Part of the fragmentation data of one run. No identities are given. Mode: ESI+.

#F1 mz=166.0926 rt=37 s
tall (> 40 %) | 120.0817, 103.0542
medium (10–40 %) | 105.0442, 77.0389
short (≤ 10 %) | 121.0850, 104.0570, 102.0449, 95.0471, 93.0662, 91.0527

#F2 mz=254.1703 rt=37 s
tall (> 40 %) | 195.1127
medium (10–40 %) | 196.1159, 167.1176, 125.0730
short (≤ 10 %) | 194.1270, 193.0940, 169.1213, 168.1270, 154.0766, 149.1116, 122.0985, 98.0574

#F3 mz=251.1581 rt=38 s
tall (> 40 %) | 195.1123
medium (10–40 %) | 207.8622, 178.1323, 167.1152, 166.0601, 125.0706, 121.0374
short (≤ 10 %) | 251.1566, 234.1186, 223.1585, 207.1461, 206.1290, 181.0793, 165.0513, 150.0704, 122.0985, 110.0712, 103.0518, 94.0441, 93.0455, 83.0615, 82.0481

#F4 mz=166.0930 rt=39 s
tall (> 40 %) | 120.0825, 103.0552
medium (10–40 %) | 121.0864, 105.0453, 104.0572, 91.0529, 77.0383
short (≤ 10 %) | 119.0718, 118.0672, 107.0515, 95.0488, 93.0691, 80.0572, 79.0538, 78.0455

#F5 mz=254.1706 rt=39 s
tall (> 40 %) | 195.1134
medium (10–40 %) | 196.1172, 167.1171
short (≤ 10 %) | 194.1272, 193.0940, 185.0986, 125.0723, 122.0947, 98.0628

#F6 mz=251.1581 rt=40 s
tall (> 40 %) | 195.1116
medium (10–40 %) | 167.1177, 125.0747, 110.0745
short (≤ 10 %) | 233.1421, 220.1224, 207.1190, 190.1272, 189.0915, 178.1369, 141.1045, 82.0656, 70.0679

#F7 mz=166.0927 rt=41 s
tall (> 40 %) | 120.0827, 103.0545
medium (10–40 %) | 121.0860, 105.0459, 91.0530, 77.0389
short (≤ 10 %) | 104.0567, 95.0516, 93.0703, 79.0580

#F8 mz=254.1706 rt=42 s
tall (> 40 %) | 195.1137
medium (10–40 %) | 196.1138, 167.1193, 125.0729
short (≤ 10 %) | 197.1220, 194.1259, 169.1281, 168.1191, 165.0682, 153.0664, 148.0476, 122.0961, 98.0567

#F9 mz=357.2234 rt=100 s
tall (> 40 %) | 244.1292
medium (10–40 %) | 245.1359, 227.1049, 224.7719, 147.0770, 130.0570, 70.0647
short (≤ 10 %) | 335.1397, 292.1023, 261.1280, 258.1496, 247.1376, 241.1522, 228.1001, 211.1015, 198.1380, 195.0726, 185.1647, 181.0975, 167.1553, 157.0611, 136.0482, 126.0967, 113.1084, 111.0906, 101.0692, 86.0983, 84.0466

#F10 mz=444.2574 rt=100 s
tall (> 40 %) | 230.1155, 215.1427
medium (10–40 %) | 244.1332, 237.1307, 233.0749, 212.1082, 202.1213, 184.1104, 140.0701, 124.0793, 112.0736, 70.0644
short (≤ 10 %) | 316.1971, 289.1576, 267.1152, 228.1290, 216.1426, 213.0959, 203.0711, 199.1037, 185.0944, 169.1361, 168.0656, 157.0931, 147.0812, 142.1259, 141.0748, 84.0494

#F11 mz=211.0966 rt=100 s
tall (> 40 %) | 196.0645, 183.0913, 169.0726, 168.0706
medium (10–40 %) | 202.9943, 197.0710, 193.0719, 184.0948, 182.0993, 181.0804, 167.0625, 154.0720, 143.9969, 125.0396, 84.9606, 83.0620, 70.0629

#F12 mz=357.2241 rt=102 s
tall (> 40 %) | 244.1289
medium (10–40 %) | 245.1290, 227.1038, 147.0786, 70.0681
short (≤ 10 %) | 277.1347, 256.1662, 254.1198, 246.1462, 229.0730, 228.1093, 223.0732, 212.1353, 205.0972, 200.1254, 199.0988, 197.1252, 155.1417, 146.0580, 143.0650, 131.0468, 130.0530, 118.0622, 86.0883, 84.0932

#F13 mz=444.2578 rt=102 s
tall (> 40 %) | 230.1141, 215.1392, 184.1081
medium (10–40 %) | 216.1485, 213.0946, 212.1003, 188.0758, 185.1597, 185.0934, 146.0582, 140.0705, 86.0929
short (≤ 10 %) | 426.2451, 420.0957, 309.1524, 281.1387, 238.1227, 231.1227, 227.1061, 202.1217, 194.0942, 186.1672, 173.1284, 171.0589, 159.0722, 147.0800, 144.0841, 130.0637

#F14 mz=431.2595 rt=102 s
tall (> 40 %) | 217.1192
medium (10–40 %) | 318.1831, 235.0864, 218.1266, 188.0728, 187.1419, 171.1089, 86.1061
short (≤ 10 %) | 384.1252, 336.1901, 332.1461, 300.1524, 244.1489, 226.0719, 215.1429, 207.0552, 205.0989, 194.0942, 173.0655, 169.1303, 165.1012, 157.0854, 146.0559, 142.1212, 120.0652, 114.0660, 110.0717, 70.0639

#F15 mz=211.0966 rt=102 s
tall (> 40 %) | 196.0666, 168.0690
medium (10–40 %) | 183.0923, 169.0707, 110.0694
short (≤ 10 %) | 197.0655, 195.9278, 195.0544, 193.0798, 184.0945, 182.0797, 181.0715, 171.0672, 170.0683, 167.0644, 166.0608, 165.8473, 144.0655, 142.0529, 141.0594, 114.0455, 83.0677

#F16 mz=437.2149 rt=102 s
tall (> 40 %) | 203.1030
medium (10–40 %) | 207.1142, 188.0732, 136.0793
short (≤ 10 %) | 418.1906, 415.1850, 382.0916, 328.9255, 310.1394, 261.1172, 247.1773, 234.1169, 215.1488, 208.1171, 204.1034, 198.1108, 183.1444, 165.0521, 162.0930, 157.1008, 147.0645, 146.0537, 130.0855, 110.0984

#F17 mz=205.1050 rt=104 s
tall (> 40 %) | 170.0612, 146.0596, 143.0717, 118.0668, 115.0554
medium (10–40 %) | 159.0933, 155.0593, 147.0638, 144.0765, 142.0670, 132.0822, 130.0657, 128.0529, 117.0610, 91.0539
short (≤ 10 %) | 198.0390, 188.0801, 178.0310, 157.0713, 145.1462, 144.8929, 141.0594, 134.0997, 133.0905, 131.0703, 119.0686, 103.0587, 99.0544

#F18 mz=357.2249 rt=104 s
tall (> 40 %) | 244.1308, 147.0759
medium (10–40 %) | 246.1433, 245.1347, 240.1334, 227.1056, 183.1473, 130.0512, 86.0981
short (≤ 10 %) | 339.1064, 268.9618, 249.9911, 211.1441, 209.0871, 199.0449, 197.0715, 188.0766, 185.1711, 180.0780, 166.1019, 148.0734, 143.0650, 129.1059, 116.0830, 113.0743, 98.0609, 84.0406, 70.0635

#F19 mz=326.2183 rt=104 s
tall (> 40 %) | 213.1231
medium (10–40 %) | 214.1218, 183.1519
short (≤ 10 %) | 304.1299, 278.1011, 244.1503, 243.7222, 234.1169, 230.1257, 215.1395, 193.1453, 172.0440, 156.0799, 147.1187, 120.0556, 116.0761, 115.0893, 110.0717, 98.0609, 86.0943, 70.0644

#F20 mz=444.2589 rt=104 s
tall (> 40 %) | 230.1157, 215.1388
medium (10–40 %) | 244.1253, 216.1418, 213.0854, 188.0686, 185.0940, 184.1107, 169.1320, 140.0685, 70.0649
short (≤ 10 %) | 331.1635, 316.1877, 232.1119, 231.1158, 212.1004, 211.1104, 202.1172, 187.0640, 185.1559, 173.1242, 167.0809, 147.0780, 146.0418, 141.0746, 124.0578, 86.0981, 84.0406

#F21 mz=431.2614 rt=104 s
tall (> 40 %) | 217.1202
medium (10–40 %) | 188.0708, 187.1457, 86.0975
short (≤ 10 %) | 344.1841, 336.1381, 331.1836, 328.1630, 302.1656, 300.1635, 256.1254, 247.1373, 244.1311, 235.0912, 227.0708, 225.0679, 218.1227, 215.1395, 212.1073, 207.0553, 205.0972, 199.1019, 197.1300, 171.1146, 153.1081, 142.1207, 116.0830, 101.0755

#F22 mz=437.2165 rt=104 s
tall (> 40 %) | 203.1030, 136.0772
medium (10–40 %) | 207.1141, 70.0667
short (≤ 10 %) | 326.2031, 322.1634, 315.1999, 303.1858, 290.1442, 286.1302, 270.1024, 261.1219, 247.0170, 244.1333, 237.1107, 233.1232, 230.1183, 213.1249, 204.1015, 195.0812, 190.0837, 189.0713, 188.0592, 183.1013, 182.0420, 158.9838, 84.0406

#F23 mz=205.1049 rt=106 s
tall (> 40 %) | 146.0616, 144.0780, 143.0737, 142.0644, 118.0662, 117.0595, 115.0547
medium (10–40 %) | 188.0723, 170.0616, 159.0913, 132.0831, 130.0656, 116.0594, 91.0538
short (≤ 10 %) | 171.0703, 160.0902, 155.0601, 147.0642, 145.0833, 141.0594, 137.0758, 133.0683, 131.0760, 128.0609, 120.0762, 119.0655, 103.0587

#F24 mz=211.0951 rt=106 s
tall (> 40 %) | 196.0644, 183.0913, 168.0686
medium (10–40 %) | 197.0700, 169.0740
short (≤ 10 %) | 193.0731, 193.0123, 182.0808, 181.0763, 144.0731, 135.0906, 119.0615, 110.0737, 103.0522, 84.0757

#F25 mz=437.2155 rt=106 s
tall (> 40 %) | 203.1051, 136.0760
medium (10–40 %) | 207.1169, 204.1124, 188.0753
short (≤ 10 %) | 374.1839, 351.1483, 346.1972, 327.1637, 326.2144, 326.1223, 303.1412, 245.1072, 244.1348, 239.1466, 230.1169, 215.1394, 213.1248, 211.1474, 206.0933, 205.1062, 186.0888, 185.1267, 167.0851, 137.0758, 114.0863, 84.0465, 70.0681

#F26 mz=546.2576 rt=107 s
tall (> 40 %) | 332.1443, 185.0902
medium (10–40 %) | 333.1458, 316.1874, 235.0989, 230.1126, 215.1377, 187.1102, 167.0823, 157.0986
short (≤ 10 %) | 529.8311, 395.2222, 385.1501, 370.1262, 314.1374, 310.1056, 296.1133, 229.1141, 211.1011, 203.1031, 199.0923, 186.0975, 182.0505, 170.0433, 148.0633, 143.0878, 142.0869, 124.0790

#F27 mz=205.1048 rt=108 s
tall (> 40 %) | 146.0607, 143.0731, 142.0648, 118.0654, 115.0554
medium (10–40 %) | 188.0704, 170.0590, 159.0918, 147.0652, 145.0836, 144.0812, 132.0791, 130.0639, 119.0677, 117.0612, 116.0594, 91.0550
short (≤ 10 %) | 189.0738, 178.0559, 160.0882, 155.0569, 140.0539, 135.1272, 131.0829, 127.0497, 103.0519, 96.0763, 95.0482

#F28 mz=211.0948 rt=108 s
tall (> 40 %) | 196.0640, 183.0913, 168.0682
medium (10–40 %) | 197.0684, 169.0742
short (≤ 10 %) | 193.0807, 192.0716, 184.0980, 182.0835, 156.0752, 154.0749, 110.0707

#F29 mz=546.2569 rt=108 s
tall (> 40 %) | 332.1460, 235.0939
medium (10–40 %) | 333.1482, 230.1120, 215.1420, 187.1087, 185.0929
short (≤ 10 %) | 316.1869, 314.1371, 244.1283, 217.0820, 203.0973, 202.1133, 199.1071, 186.0950, 157.0953, 148.0628, 127.0970, 70.0693

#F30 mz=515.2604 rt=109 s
tall (> 40 %) | 302.1349
medium (10–40 %) | 303.1425, 205.0816, 186.1277, 169.0981, 127.0888
short (≤ 10 %) | 435.9439, 372.1757, 364.2260, 314.1231, 304.1287, 279.1640, 268.1461, 256.1291, 244.1325, 243.1233, 231.1316, 227.0988, 214.1130, 196.0609, 187.1138, 170.1010, 159.1199, 155.0827, 148.0574, 116.0757

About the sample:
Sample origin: Pseudomonas aeruginosa
Acquired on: microTOF LC
Study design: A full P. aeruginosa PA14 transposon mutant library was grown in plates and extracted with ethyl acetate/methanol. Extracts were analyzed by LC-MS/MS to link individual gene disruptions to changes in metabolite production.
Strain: PA14
Genotype: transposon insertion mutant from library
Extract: ethyl acetate/methanol
Title: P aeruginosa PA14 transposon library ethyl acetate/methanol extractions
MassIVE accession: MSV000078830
